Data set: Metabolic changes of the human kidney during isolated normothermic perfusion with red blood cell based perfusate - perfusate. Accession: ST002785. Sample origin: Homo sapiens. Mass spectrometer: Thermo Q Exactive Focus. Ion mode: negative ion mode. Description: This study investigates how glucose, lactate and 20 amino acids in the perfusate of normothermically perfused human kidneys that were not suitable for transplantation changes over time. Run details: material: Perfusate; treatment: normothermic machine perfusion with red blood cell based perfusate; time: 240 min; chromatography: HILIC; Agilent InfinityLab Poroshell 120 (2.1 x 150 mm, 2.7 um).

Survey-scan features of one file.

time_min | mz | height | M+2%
0.32 | 197.856 | 6.5e4 | -
0.32 | 297.781 | 6.3e4 | -
0.32 | 142.925 | 6.3e4 | -
0.32 | 242.850 | 6.0e4 | -
0.32 | 113.926 | 6.0e4 | -
0.32 | 127.897 | 5.9e4 | -
0.32 | 177.055 | 5.6e4 | -
0.32 | 150.056 | 5.5e4 | -
0.32 | 660.519 | 5.5e4 | -
0.32 | 436.691 | 5.1e4 | -
0.32 | 558.595 | 4.9e4 | -
0.32 | 213.851 | 4.7e4 | -
0.32 | 166.914 | 4.6e4 | -
0.32 | 332.750 | 4.4e4 | -
0.32 | 512.639 | 4.3e4 | -
0.32 | 659.518 | 4.0e4 | -
0.33 | 334.745 | 2.6e5 | -
0.33 | 698.481 | 1.3e5 | -
0.33 | 238.913 | 8.9e4 | -
0.33 | 539.611 | 7.3e4 | -
0.33 | 638.534 | 7.1e4 | -
0.33 | 209.130 | 6.1e4 | -
0.33 | 254.852 | 5.5e4 | -
0.33 | 272.820 | 4.8e4 | -
0.33 | 337.842 | 4.7e4 | -
0.33 | 336.766 | 4.4e4 | -
0.33 | 798.403 | 4.3e4 | -
0.33 | 83.025 | 4.1e4 | -
0.33 | 225.854 | 4.0e4 | -
0.33 | 164.071 | 3.8e4 | -
0.33 | 126.056 | 2.8e4 | -
0.33 | 189.140 | 1.2e5 | -
0.33 | 147.946 | 5.5e4 | -
0.33 | 359.789 | 3.7e4 | -
0.33 | 238.835 | 3.1e4 | -
0.34 | 194.093 | 5.2e4 | -
0.34 | 440.685 | 3.4e4 | -
0.34 | 357.864 | 3.4e4 | -
0.35 | 81.046 | 1.3e5 | -
0.35 | 392.762 | 5.2e4 | -
